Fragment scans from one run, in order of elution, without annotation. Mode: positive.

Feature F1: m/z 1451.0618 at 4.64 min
Product m/z	183.1495	213.1259	277.1913	278.1882	305.1876	306.1865	314.2102	372.1491	436.2508	453.2426	515.3181	516.3185	666.3523	862.4822	939.5313	1414.5750	1416.8258	1434.0560	1437.0500	1437.3174	1437.5645	1437.8177	1438.0565	1438.2882	1438.5865	1438.8102	1440.9875	1447.0209
Abund	0.12	0.10	1.00	0.10	0.84	0.19	0.13	0.10	0.12	0.15	0.43	0.19	0.09	0.20	0.10	0.11	0.10	0.10	0.38	0.51	0.52	0.29	0.32	0.19	0.13	0.12	0.10	0.14

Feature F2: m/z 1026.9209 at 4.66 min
Product m/z	169.0972	169.1309	198.1226	200.1377	205.1200	211.1483	213.1582	226.1190	268.1665	282.1815	323.1711	325.1844	354.1752	367.2363	410.2377	448.2343	453.2450	566.3297	572.3268	572.8319	584.3050	713.3957	729.4084	801.4690	826.4849	862.4745	889.5247	890.0190
Abund	0.55	0.38	0.32	0.33	0.50	0.43	0.48	1.00	0.62	0.34	0.33	0.47	0.61	0.33	0.31	0.30	0.55	0.47	0.49	0.34	0.32	0.36	0.37	0.35	0.46	0.36	0.45	0.35

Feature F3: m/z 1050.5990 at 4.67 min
Product m/z	169.0998	183.1490	197.1292	226.1208	226.1549	227.1188	261.1282	268.1640	269.1647	282.1809	310.2149	315.2007	339.2341	367.2333	410.2338	453.2526	565.3005	566.3293	572.3264	713.4004	714.4027	751.9301	776.4576	801.9672	826.4821	862.4769	889.5574	975.5539
Abund	0.23	0.36	0.24	1.00	0.23	0.22	0.20	0.44	0.20	0.21	0.20	0.24	0.19	0.32	0.22	0.39	0.26	0.28	0.28	0.42	0.33	0.22	0.20	0.37	0.36	0.23	0.21	0.20

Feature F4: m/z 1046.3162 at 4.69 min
Product m/z	169.0969	169.1340	183.1482	185.1271	197.1295	198.1267	211.1450	226.1175	227.1175	243.1419	253.1896	268.1658	282.1781	323.1733	325.1846	339.2380	340.1623	354.1761	367.2306	410.2373	426.2342	453.2455	480.3147	566.3226	578.3266	776.4583	889.5403	974.0001
Abund	0.45	0.31	0.33	0.16	0.20	0.31	0.41	1.00	0.20	0.16	0.14	0.60	0.28	0.20	0.18	0.15	0.27	0.48	0.31	0.58	0.14	0.29	0.32	0.27	0.14	0.17	0.21	0.18

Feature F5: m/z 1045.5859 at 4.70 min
Product m/z	157.1331	162.0907	169.0981	183.1492	185.1281	198.1244	211.1430	226.1173	227.1244	228.1286	233.1283	268.1634	280.1647	282.1766	323.1700	339.2361	340.1634	354.1786	367.2321	410.2419	425.2534	426.2323	480.3177	604.8338	682.8718	776.4699	890.0300	974.0203
Abund	0.22	0.24	0.36	0.42	0.23	0.25	0.40	1.00	0.22	0.20	0.20	0.68	0.24	0.40	0.22	0.22	0.25	0.80	0.39	0.83	0.29	0.23	0.38	0.21	0.21	0.20	0.30	0.24

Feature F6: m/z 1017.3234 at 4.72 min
Product m/z	169.1328	170.1340	183.1498	197.1295	205.1178	211.1430	226.1183	228.1326	294.1779	298.1788	325.1843	379.1988	396.2274	397.2195	426.2323	481.3089	509.3100	520.2714	521.3052	577.3051	578.2623	589.2963	592.3458	593.3505	622.3957	729.4041	862.4760	863.4867
Abund	1.00	0.17	0.26	0.33	0.28	0.34	0.21	0.14	0.14	0.23	0.42	0.18	0.15	0.14	0.24	0.15	0.25	0.15	0.14	0.16	0.15	0.20	0.40	0.26	0.14	0.21	0.34	0.18

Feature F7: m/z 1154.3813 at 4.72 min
Product m/z	169.0966	183.1514	198.1258	211.1422	226.1156	229.1245	268.1646	282.1809	310.2104	340.1605	367.2362	410.2427	411.2475	439.2547	453.2411	480.3241	481.3170	566.3289	874.4724	875.1422	1011.2096	1011.5771	1016.5475	1017.5512	1071.5586	1072.0599	1072.5646	1128.0869
Abund	0.27	0.32	0.31	0.76	0.49	0.21	0.38	0.36	0.21	0.41	0.51	1.00	0.32	0.36	0.21	0.52	0.20	0.28	0.21	0.22	0.20	0.21	0.23	0.35	0.58	0.45	0.33	0.22

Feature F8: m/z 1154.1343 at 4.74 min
Product m/z	169.0972	169.1334	183.1508	211.1451	226.1182	268.1655	282.1811	326.1672	340.1688	367.2344	368.2328	410.2395	411.2416	439.2567	453.2441	480.3215	566.3202	578.3051	874.4736	903.4841	973.5002	974.0067	975.5660	1016.5477	1017.5468	1071.5577	1072.0596	1072.5507
Abund	0.35	0.26	0.72	0.93	0.70	0.76	0.50	0.32	0.29	0.92	0.32	1.00	0.34	0.22	0.21	0.52	0.31	0.28	0.22	0.23	0.29	0.32	0.26	0.53	0.31	0.56	0.58	0.36

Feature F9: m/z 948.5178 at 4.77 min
Product m/z	110.0727	157.0981	181.0966	183.1487	185.0922	211.1432	217.1346	226.1168	242.1131	258.1447	268.1292	269.1338	286.1400	287.1467	326.2041	327.2091	339.2035	353.2169	363.2040	371.2310	381.2117	382.2159	399.2233	439.2911	507.2244	845.4146	846.4234	948.5213
Abund	0.34	0.12	0.13	0.38	0.24	0.44	0.14	0.31	0.13	0.14	1.00	0.19	0.88	0.13	0.19	0.15	0.17	0.15	0.12	0.29	0.62	0.18	0.46	0.13	0.42	0.15	0.13	0.52

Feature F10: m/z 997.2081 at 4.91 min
Product m/z	115.0846	129.1077	138.0583	169.1361	183.1444	198.1232	200.1371	211.1436	215.0559	215.1386	226.1195	227.1025	233.1568	245.1298	261.1602	312.1769	323.1783	339.1990	340.1617	366.1383	436.2564	453.2443	566.3160	573.8173	668.4080	713.4072	808.1171	910.4760
Abund	0.14	0.17	0.20	0.16	0.17	0.17	0.20	0.28	0.14	0.18	1.00	0.19	0.18	0.15	0.16	0.14	0.14	0.14	0.18	0.28	0.27	0.33	0.16	0.14	0.13	0.15	0.15	0.16

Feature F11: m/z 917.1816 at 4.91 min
Product m/z	115.0864	129.0649	183.1483	185.0915	197.1272	198.1281	211.1443	226.1187	226.1519	227.1203	323.1716	339.2065	341.1441	342.1831	354.1779	360.1968	410.2364	436.2667	452.2816	453.2380	454.2264	454.2606	494.2582	511.2889	598.2960	624.3634	660.3610	864.4785
Abund	0.24	0.13	0.41	0.13	0.18	0.13	0.51	1.00	0.23	0.17	0.22	0.22	0.18	0.15	0.16	0.60	0.16	0.19	0.17	0.12	0.19	0.15	0.15	0.15	0.13	0.19	0.12	0.16

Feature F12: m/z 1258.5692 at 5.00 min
Product m/z	183.1494	198.1264	204.0847	211.1449	226.1190	227.1205	228.1334	309.1564	323.1701	327.1670	356.1966	408.2659	436.2567	437.2571	440.2505	480.3315	511.2854	512.2886	533.3069	598.3007	624.3721	640.3782	640.8822	697.3728	721.4282	946.5355	997.2372	1059.6293
Abund	0.40	0.13	0.12	0.30	1.00	0.12	0.17	0.18	0.40	0.36	0.13	0.13	0.64	0.24	0.23	0.13	0.24	0.20	0.12	0.25	0.25	0.14	0.18	0.18	0.13	0.16	0.26	0.19

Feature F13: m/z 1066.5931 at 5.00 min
Product m/z	183.1487	197.1299	198.1241	211.1428	226.1187	257.1235	309.1550	323.1712	325.1883	354.1805	426.2351	436.2578	453.2481	470.2458	507.2253	511.2834	572.3292	598.3043	624.3727	640.3748	640.8803	641.3804	697.3768	862.4741	946.5392	1016.0767	1059.6224	1060.6210
Abund	0.48	0.13	0.21	0.48	1.00	0.13	0.14	0.26	0.14	0.18	0.12	0.32	0.13	0.13	0.15	0.24	0.13	0.24	0.23	0.23	0.16	0.12	0.15	0.13	0.17	0.12	0.22	0.12

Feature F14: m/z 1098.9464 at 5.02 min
Product m/z	169.1353	183.1484	185.0921	197.1269	198.1232	211.1443	226.1185	226.1548	227.1025	268.1291	286.1427	294.1825	323.1717	339.2013	354.1786	371.2292	381.2123	399.2250	436.2523	452.2839	507.2206	511.2879	533.3092	598.3041	624.3696	697.3661	1059.6083	1098.9370
Abund	0.13	0.39	0.16	0.13	0.12	0.42	1.00	0.11	0.12	0.46	0.30	0.11	0.25	0.14	0.13	0.20	0.32	0.11	0.23	0.10	0.16	0.22	0.14	0.18	0.16	0.11	0.12	0.12

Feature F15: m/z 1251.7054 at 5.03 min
Product m/z	110.0732	183.1539	197.1259	198.1244	204.0854	211.1432	226.1183	227.1240	233.1300	282.1761	299.1692	323.1753	339.2007	340.1528	342.1849	388.1581	408.2621	410.2354	422.2325	436.2548	438.2406	470.2375	511.2785	519.2821	624.3774	946.5477	1059.6117	1126.6239
Abund	0.15	0.39	0.18	0.24	0.16	0.43	1.00	0.13	0.14	0.12	0.14	0.25	0.15	0.14	0.13	0.19	0.14	0.13	0.18	0.30	0.39	0.12	0.12	0.12	0.18	0.19	0.18	0.15

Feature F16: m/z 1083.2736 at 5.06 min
Product m/z	115.0883	183.1484	198.1240	211.1461	217.1321	226.1174	226.1574	245.1295	309.1539	323.1735	327.1657	339.2027	354.1726	388.1642	410.2436	422.2410	436.2529	440.2466	453.2458	470.2435	511.2876	598.2943	624.3676	640.3762	697.3728	946.5501	1059.6230	1060.6194
Abund	0.15	0.45	0.23	0.43	0.20	1.00	0.23	0.17	0.15	0.33	0.15	0.33	0.24	0.18	0.15	0.15	0.39	0.21	0.20	0.21	0.21	0.30	0.25	0.16	0.20	0.15	0.20	0.18

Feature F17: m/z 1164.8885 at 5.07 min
Product m/z	183.1494	198.1246	211.1433	226.1185	226.1533	268.1288	286.1393	309.1561	323.1713	327.1668	339.2021	345.1762	354.1780	381.2129	399.2272	408.2606	436.2565	437.2555	507.2224	511.2870	555.3134	598.3023	624.3694	640.3763	697.3681	780.4207	1059.6125	1143.6525
Abund	0.32	0.12	0.30	1.00	0.10	0.12	0.12	0.11	0.17	0.16	0.10	0.54	0.09	0.13	0.12	0.11	0.44	0.14	0.11	0.17	0.10	0.18	0.19	0.16	0.11	0.18	0.11	0.10

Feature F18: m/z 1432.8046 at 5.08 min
Product m/z	129.0990	183.1474	198.1263	211.1460	226.1190	252.1096	257.1266	323.1695	327.1767	339.2051	388.1632	408.2581	436.2557	437.2600	440.2485	470.2423	507.2344	511.2831	566.3126	596.3701	598.2977	624.3694	640.3735	640.8832	697.3707	862.4744	894.4843	1059.6112
Abund	0.15	0.15	0.17	0.34	1.00	0.18	0.12	0.41	0.12	0.14	0.20	0.16	0.52	0.20	0.25	0.15	0.19	0.14	0.13	0.19	0.26	0.22	0.20	0.13	0.15	0.12	0.14	0.14

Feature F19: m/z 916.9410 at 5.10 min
Product m/z	110.0722	169.1319	183.1488	198.1251	211.1433	217.1346	226.1187	226.1535	245.1288	309.1565	323.1714	325.1843	327.1680	354.1764	436.2538	440.2521	453.2473	470.2480	507.2221	511.2856	574.8356	598.3031	624.3687	631.3747	640.3737	640.8849	697.3673	753.4407
Abund	0.13	0.16	0.47	0.25	0.47	0.17	1.00	0.15	0.16	0.19	0.34	0.12	0.17	0.28	0.21	0.13	0.12	0.13	0.19	0.19	0.12	0.13	0.24	0.12	0.27	0.13	0.18	0.14

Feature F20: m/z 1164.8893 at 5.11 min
Product m/z	183.1493	205.1183	211.1438	226.1189	257.1244	286.1377	309.1553	323.1710	325.1905	327.1666	345.1768	354.1734	366.1373	436.2531	437.2584	453.2432	470.2430	507.2254	511.2825	598.3038	624.3720	640.3724	640.8743	697.3739	753.4511	862.4727	946.5289	1143.6500
Abund	0.49	0.14	0.46	1.00	0.13	0.14	0.13	0.22	0.14	0.25	0.15	0.13	0.15	0.59	0.15	0.17	0.17	0.20	0.27	0.17	0.24	0.18	0.14	0.20	0.17	0.17	0.15	0.21

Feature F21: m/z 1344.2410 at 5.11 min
Product m/z	183.1482	211.1443	226.1178	268.1319	286.1391	309.1533	323.1737	324.1783	327.1649	341.1861	342.1867	381.2168	399.2199	436.2533	438.2337	439.2352	494.2693	511.2859	551.3193	565.3024	624.3701	625.3776	678.3784	697.4008	905.4372	1059.6328	1060.6274	1292.6967
Abund	0.05	0.08	0.27	0.08	0.09	0.07	0.14	0.06	0.07	0.06	0.10	0.10	0.18	0.11	1.00	0.25	0.05	0.09	0.06	0.07	0.11	0.05	0.05	0.06	0.06	0.13	0.08	0.07

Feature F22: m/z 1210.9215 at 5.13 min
Product m/z	183.1483	198.1238	211.1435	226.1175	227.1212	260.1034	268.1282	286.1395	323.1702	327.1689	356.1909	371.2250	381.2123	399.2263	408.2602	422.2407	436.2543	437.2617	440.2498	470.2487	507.2219	511.2889	529.2972	530.2986	598.3001	739.4285	964.5478	965.5447
Abund	0.16	0.12	0.23	0.84	0.20	0.11	0.29	0.38	0.19	0.32	0.10	0.18	0.30	0.21	0.18	0.10	0.35	0.12	0.13	0.10	0.24	0.13	1.00	0.24	0.13	0.13	0.24	0.12

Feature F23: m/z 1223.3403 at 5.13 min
Product m/z	183.1478	185.0913	197.1310	211.1431	226.1218	245.1256	268.1294	278.1167	286.1418	339.2027	342.1827	363.2058	371.2285	372.2271	381.2152	399.2241	400.2268	436.2535	452.2826	488.2541	489.2557	490.2439	507.2248	616.3105	624.3724	697.3645	1059.6238	1223.3517
Abund	0.18	0.16	0.10	0.33	0.31	0.10	0.63	0.31	0.32	0.22	0.15	0.12	0.20	0.11	0.43	0.36	0.11	0.16	0.12	1.00	0.23	0.11	0.17	0.17	0.12	0.13	0.12	0.41

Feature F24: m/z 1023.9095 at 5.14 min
Product m/z	115.0863	169.1315	183.1500	197.1309	198.1260	205.1182	211.1422	217.1327	226.1192	268.1291	286.1393	323.1704	327.1610	339.1996	354.1834	371.2241	381.2166	399.2267	436.2523	440.2413	453.2433	470.2453	507.2256	598.3063	624.3720	697.3680	845.4167	946.5368
Abund	0.16	0.28	0.31	0.23	0.22	0.16	0.48	0.18	1.00	0.62	0.46	0.31	0.19	0.17	0.23	0.18	0.34	0.32	0.47	0.21	0.31	0.18	0.30	0.20	0.41	0.22	0.19	0.25

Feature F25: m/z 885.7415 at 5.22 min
Product m/z	101.0730	110.0731	115.0874	181.0973	183.1492	185.0910	211.1438	212.1471	217.1339	226.1173	245.1304	263.1431	268.1297	269.1317	286.1367	287.1421	339.2008	355.1898	360.1942	361.1940	363.2031	371.2320	381.2112	399.2219	452.2862	470.2395	507.2208	845.4261
Abund	0.16	0.10	0.13	0.10	0.72	0.15	0.90	0.19	0.15	0.41	0.19	0.22	0.76	0.15	0.62	0.15	0.12	0.11	1.00	0.11	0.13	0.17	0.48	0.32	0.22	0.10	0.21	0.15

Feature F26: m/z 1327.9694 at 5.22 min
Product m/z	110.0720	183.1482	185.0915	211.1438	226.1182	226.1548	257.1232	268.1291	286.1400	323.1705	327.1640	339.2068	363.1988	371.2310	381.2147	382.2138	399.2213	408.2589	436.2542	507.2247	511.2849	598.2994	624.3738	663.4167	697.3702	946.5381	1059.6151	1060.6012
Abund	0.18	0.51	0.22	0.33	1.00	0.30	0.21	0.83	0.49	0.49	0.27	0.16	0.18	0.28	0.59	0.18	0.48	0.27	0.58	0.19	0.34	0.22	0.34	0.16	0.21	0.17	0.32	0.25

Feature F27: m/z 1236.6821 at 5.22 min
Product m/z	183.1496	198.1255	211.1442	226.1177	268.1286	286.1413	323.1724	341.1812	342.1848	353.2161	381.2144	388.1603	399.2232	436.2565	437.2559	466.2483	511.2891	533.3102	598.2989	624.3685	625.3765	788.4023	887.4780	905.4823	906.4875	946.5267	1059.6150	1060.6198
Abund	0.09	0.09	0.11	1.00	0.18	0.21	0.22	0.97	0.21	0.09	0.18	0.09	0.23	0.25	0.09	0.08	0.16	0.10	0.09	0.18	0.08	0.09	0.11	0.18	0.09	0.09	0.22	0.11

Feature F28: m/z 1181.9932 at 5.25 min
Product m/z	110.0714	115.0886	129.1050	183.1496	185.0906	211.1440	226.1195	227.1209	268.1309	286.1422	287.1389	323.1741	339.2034	354.1743	360.1951	361.1950	381.2090	399.2243	410.2341	436.2539	453.2356	470.2356	480.3204	507.2241	905.4337	905.4935	1059.6250	1180.3140
Abund	0.16	0.12	0.13	0.51	0.17	0.52	1.00	0.13	0.25	0.39	0.13	0.23	0.16	0.12	0.58	0.19	0.13	0.22	0.19	0.34	0.14	0.14	0.12	0.22	0.16	0.22	0.11	0.12

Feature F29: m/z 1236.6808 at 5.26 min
Product m/z	183.1499	198.1225	211.1433	226.1178	226.1511	227.1172	268.1278	286.1408	323.1692	324.1551	327.1681	341.1807	342.1817	371.2304	381.2118	399.2234	436.2535	440.2488	511.2860	533.3017	598.2975	624.3777	719.3900	834.5010	887.4744	905.4814	906.4865	1059.6276
Abund	0.16	0.18	0.17	1.00	0.09	0.14	0.20	0.17	0.21	0.09	0.12	0.75	0.11	0.12	0.18	0.19	0.13	0.10	0.18	0.10	0.13	0.15	0.10	0.09	0.09	0.12	0.13	0.20

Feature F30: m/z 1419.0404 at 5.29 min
Product m/z	183.1492	211.1445	226.1194	268.1300	286.1404	311.1731	318.1761	323.1738	324.1688	371.2279	381.2100	399.2236	408.2592	415.2317	416.2374	436.2552	507.2256	511.2809	533.3101	624.3680	737.3995	738.3985	739.4005	834.5062	905.4475	1059.6178	1060.6182	1293.3699
Abund	0.09	0.17	0.18	0.10	0.10	0.06	0.05	0.24	0.07	0.06	0.15	0.11	0.10	0.26	0.07	0.18	0.06	0.07	0.06	0.13	1.00	0.35	0.13	0.06	0.06	0.10	0.05	0.05

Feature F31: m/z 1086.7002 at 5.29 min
Product m/z	169.1324	183.1484	197.1297	198.1246	205.1195	211.1427	212.1454	226.1189	268.1292	286.1415	323.1725	327.1692	354.1733	371.2303	381.2141	399.2231	436.2556	453.2474	470.2424	507.2208	511.2900	598.3138	624.3680	697.3671	729.4024	784.9493	1059.6251	1060.5848
Abund	0.22	0.61	0.17	0.22	0.21	0.41	0.19	1.00	0.45	0.49	0.37	0.18	0.31	0.20	0.41	0.45	0.37	0.27	0.19	0.17	0.21	0.25	0.33	0.17	0.19	0.17	0.18	0.20

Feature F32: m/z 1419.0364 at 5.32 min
Product m/z	183.1475	195.1120	211.1437	226.1175	245.1290	268.1280	286.1443	323.1718	327.1651	381.2168	399.2206	415.2320	416.2478	436.2544	470.2487	507.2249	511.2872	533.3057	624.3754	640.3523	737.3980	738.4020	739.4011	946.5402	1059.6315	1060.6167	1292.3582	1292.7125
Abund	0.07	0.06	0.17	0.12	0.06	0.07	0.06	0.24	0.05	0.10	0.13	0.32	0.10	0.18	0.07	0.08	0.08	0.09	0.17	0.05	1.00	0.39	0.15	0.05	0.05	0.07	0.05	0.07

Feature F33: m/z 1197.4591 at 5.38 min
Product m/z	183.1496	200.1348	211.1435	226.1196	226.1565	240.0909	260.1058	268.1251	286.1378	309.1542	323.1696	324.1772	327.1665	354.1798	371.2262	381.2093	399.2245	408.2515	410.2360	412.2516	437.2567	440.2505	493.2728	511.2876	697.3652	862.4702	969.7794	1143.6373
Abund	0.30	0.15	0.25	1.00	0.12	0.11	0.11	0.23	0.33	0.16	0.19	0.14	0.12	0.19	0.14	0.23	0.22	0.11	0.12	0.12	0.11	0.12	0.12	0.14	0.14	0.12	0.11	0.18

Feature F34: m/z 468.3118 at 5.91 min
Product m/z	86.0988	104.1050	124.9991	128.0626	155.0880	157.0207	160.9658	171.0336	184.0731	185.0753	203.0943	206.9738	211.0708	257.9077	258.1079	263.0175	264.8983	268.0081	280.9277	288.0606	300.9844	372.9598	372.9970	382.8192	399.2153	413.0862	432.3183	468.3120
Abund	0.06	0.07	0.16	0.06	0.06	0.06	0.07	0.05	1.00	0.10	0.07	0.05	0.07	0.05	0.05	0.05	0.08	0.06	0.05	0.05	0.09	0.05	0.05	0.05	0.05	0.05	0.05	0.05

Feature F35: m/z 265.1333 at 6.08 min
Product m/z	97.9369	98.9790	105.0714	123.0180	135.0065	149.0221	163.1452	165.0150	173.9965	174.9501	187.0064	211.1018	212.1105	218.1168	229.1116	247.1208	248.1293	254.1042	265.1323
Abund	0.05	0.05	0.06	0.03	0.04	0.04	0.04	0.04	0.04	0.05	0.04	0.32	0.05	0.04	0.29	0.46	0.06	0.05	1.00

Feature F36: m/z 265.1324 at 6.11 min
Product m/z	84.9640	133.0501	142.9963	146.9915	177.0420	187.0583	189.0828	211.1028	212.0993	214.9209	229.1110	230.1113	237.0883	247.1205	248.1234	262.7091	265.1318
Abund	0.02	0.02	0.02	0.02	0.02	0.02	0.03	0.08	0.03	0.02	0.19	0.07	0.02	0.44	0.12	0.02	1.00

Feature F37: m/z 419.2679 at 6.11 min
Product m/z	98.9880	117.0732	137.0142	143.0151	149.0112	167.0301	200.9290	211.1002	215.0218	216.0420	229.1094	247.1212	248.1252	250.1937	265.1325	266.1406	267.1309	281.0888	283.1459	284.1406	288.0118	337.2266	355.1871	357.2478	359.1081	401.2650	417.2410	419.2716
Abund	0.02	0.02	0.02	0.02	0.02	0.03	0.02	0.12	0.02	0.02	0.22	0.64	0.07	0.02	1.00	0.05	0.03	0.02	0.12	0.02	0.02	0.02	0.02	0.02	0.02	0.06	0.02	0.04

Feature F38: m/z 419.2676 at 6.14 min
Product m/z	116.9878	162.9962	194.9934	205.0352	211.1017	226.9393	228.1373	229.1065	229.2692	233.0629	246.0473	246.9124	247.1230	247.1634	248.1222	265.1312	266.1389	267.1396	271.1121	273.0433	280.0685	283.1443	288.1604	329.0532	375.0447	401.2716	403.2993	417.2585
Abund	0.03	0.04	0.03	0.03	0.21	0.03	0.03	0.16	0.04	0.04	0.04	0.03	0.38	0.04	0.03	1.00	0.08	0.04	0.03	0.03	0.03	0.15	0.03	0.03	0.03	0.04	0.03	0.03

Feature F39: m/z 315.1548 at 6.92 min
Product m/z	128.9866	134.0299	134.9714	151.0561	158.9683	161.1335	164.0965	178.9769	180.0590	189.0126	191.1766	192.9999	193.1567	193.2296	217.0461	219.1766	239.1318	240.1427	243.0601	257.1444	275.1526	276.1523	277.8857	291.1249	293.1613	294.1700
Abund	0.08	0.05	0.05	0.07	0.05	0.08	0.06	0.05	0.08	0.08	0.06	0.06	0.07	0.06	0.05	0.06	0.23	0.07	0.05	0.46	1.00	0.20	0.06	0.12	0.46	0.07

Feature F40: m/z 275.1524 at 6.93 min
Product m/z	104.0500	104.9829	146.9966	149.0112	155.0366	162.0074	162.9426	163.0286	167.0132	184.0358	189.0393	208.9769	223.1593	227.0995	239.1344	239.2134	240.1310	241.1583	257.1415	257.2729	258.1488	259.1707	275.1515
Abund	0.02	0.02	0.02	0.02	0.02	0.02	0.02	0.03	0.02	0.02	0.02	0.02	0.03	0.02	0.17	0.02	0.05	0.02	0.29	0.02	0.06	0.02	1.00

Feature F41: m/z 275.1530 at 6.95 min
Product m/z	81.0697	99.0507	146.9975	148.0524	179.0240	183.0299	201.0471	207.1108	225.1296	226.1646	237.1174	239.1304	240.1423	257.1413	258.1465	275.1529
Abund	0.03	0.02	0.02	0.02	0.03	0.02	0.02	0.02	0.02	0.02	0.02	0.21	0.05	0.21	0.02	1.00

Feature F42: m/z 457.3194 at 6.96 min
Product m/z	149.0111	154.0308	176.0026	181.1234	185.0477	187.0592	220.1779	233.1020	239.1324	240.1311	257.1448	258.1450	259.1635	264.2954	275.0099	275.1523	275.2314	275.2521	275.2971	275.3441	276.1570	277.1359	277.1836	278.1775	291.2221	293.1632	294.1654	311.1748
Abund	0.02	0.01	0.01	0.01	0.01	0.01	0.02	0.01	0.16	0.02	0.12	0.02	0.01	0.01	0.01	1.00	0.01	0.01	0.02	0.01	0.14	0.01	0.08	0.01	0.02	0.48	0.06	0.06

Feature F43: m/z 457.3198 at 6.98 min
Product m/z	100.9479	113.9740	115.0569	239.1321	239.9194	257.1441	258.1449	258.9631	259.1741	268.0446	275.1533	275.9852	276.1545	277.2041	278.1849	293.1653	294.1663	297.0922	298.1680	311.1718	331.1896	357.1291	381.1112	388.2389	390.8490	406.3259	419.0269	442.9412
Abund	0.03	0.03	0.04	0.08	0.03	0.29	0.03	0.03	0.06	0.02	1.00	0.03	0.09	0.04	0.03	0.36	0.06	0.03	0.03	0.09	0.04	0.02	0.03	0.03	0.03	0.03	0.03	0.03

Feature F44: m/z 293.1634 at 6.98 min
Product m/z	147.0647	149.0222	182.9314	213.0479	219.1728	233.0994	239.1303	252.2368	253.1629	257.1418	258.0021	259.1472	275.1534	276.1765	277.1793	278.1845	293.1649
Abund	0.03	0.04	0.03	0.05	0.04	0.03	0.19	0.04	0.05	0.33	0.04	0.03	1.00	0.06	0.07	0.04	0.40

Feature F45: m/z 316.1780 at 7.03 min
Product m/z	105.0340	149.0593	150.0694	165.1270	167.9693	191.0801	220.1779	225.0340	233.1382	233.8725	239.1343	243.9198	244.1510	257.1425	258.1361	260.9087	261.1362	269.0986	271.0961	272.0976	275.1534	276.1614	277.1506	293.1653	293.3162	294.1674	309.1335	311.0759
Abund	0.04	0.19	0.05	0.04	0.04	0.04	0.04	0.05	0.04	0.04	0.14	0.04	0.05	0.16	0.04	0.06	0.04	0.04	0.11	0.04	1.00	0.11	0.05	0.45	0.04	0.08	0.04	0.04

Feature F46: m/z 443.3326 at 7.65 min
Product m/z	123.1174	132.9376	158.9689	160.0054	163.1277	171.1083	184.0731	185.0771	200.9679	201.9185	217.9929	245.0620	264.2607	266.2581	295.1476	331.1468	335.1774	339.0219	364.1663	408.1976	408.2702	443.3320
Abund	0.07	0.07	0.06	0.06	0.06	0.06	0.20	0.06	0.07	0.05	0.06	0.08	0.05	0.05	0.06	0.06	0.09	0.07	0.06	0.06	0.05	1.00

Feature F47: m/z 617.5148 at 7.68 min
Product m/z	147.0825	172.0588	230.9000	247.2025	248.9731	250.2546	291.2289	296.9789	319.2092	333.1442	335.1660	335.1986	335.7217	354.9618	359.1567	359.2234	393.9894	433.1562	453.1320	475.9937	487.7250	495.0781	496.2465	540.0026	558.0225	579.3946
Abund	0.40	0.25	0.26	0.26	0.30	0.24	0.27	0.32	0.40	0.46	0.28	0.34	0.38	0.34	0.24	0.30	0.26	0.25	0.26	0.27	0.24	0.33	0.29	1.00	0.66	0.29

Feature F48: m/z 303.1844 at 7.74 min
Product m/z	96.9408	109.1029	112.9587	138.9681	143.0833	151.0455	165.0416	178.9999	184.8795	228.8671	240.8786	242.8586	263.0978	267.1600	268.1712	268.1932	278.8826	283.1763	285.1741	286.1809	301.1539	303.1827
Abund	0.03	0.04	0.03	0.04	0.04	0.05	0.03	0.07	0.03	0.03	0.03	0.03	0.03	0.14	0.04	0.04	0.03	0.03	0.36	0.07	0.03	1.00

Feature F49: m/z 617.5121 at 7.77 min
Product m/z	127.1480	165.0034	175.0010	177.1116	180.9717	194.9828	214.0644	230.0725	230.9199	265.0216	265.2609	290.9254	331.9575	335.1827	393.9654	409.0359	413.9762	415.9633	447.2421	455.9846	456.0284	457.9940	476.0141	478.0094	540.0086	558.0123	603.3632	617.5142
Abund	0.42	0.50	0.42	0.40	0.47	0.38	0.38	0.37	0.53	0.36	0.36	0.38	0.58	0.63	0.81	0.57	0.54	0.38	0.45	0.54	0.46	0.37	0.47	0.50	0.73	0.64	0.43	1.00

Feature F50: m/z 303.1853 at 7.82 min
Product m/z	159.0791	175.0764	178.0888	181.0491	186.9531	188.9982	235.2049	236.0506	257.2261	267.1636	268.1682	285.1749	286.1606	301.0647	303.1846
Abund	0.06	0.06	0.05	0.05	0.06	0.07	0.07	0.07	0.05	0.15	0.06	0.15	0.05	0.05	1.00

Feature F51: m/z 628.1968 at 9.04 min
Product m/z	167.0552	223.0647	224.0668	225.0457	226.0393	267.0050	268.0037	268.9801	281.0517	285.0129	286.0380	299.0632	300.0663	303.0222	341.0208	343.0177	355.0719	356.0728	357.0704	359.0275	360.0352	361.0271	362.0279	371.1037	372.1039	373.0855	374.0890	429.0868
Abund	0.19	0.70	0.15	0.30	0.11	0.09	0.08	0.09	0.18	0.52	0.07	0.63	0.10	0.22	0.09	0.06	1.00	0.42	0.16	0.47	0.09	0.06	0.06	0.20	0.14	0.15	0.07	0.15

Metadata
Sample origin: Homo sapiens
MS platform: maXis
Study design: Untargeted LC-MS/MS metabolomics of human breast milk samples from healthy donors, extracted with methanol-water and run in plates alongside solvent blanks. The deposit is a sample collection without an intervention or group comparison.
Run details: material: breast milk; method: positive ESI, C18 RP-UPLC, maXis Impact, 10 uL injection; clinical group: healthy; extract: methanol-water (4:1)
Accession: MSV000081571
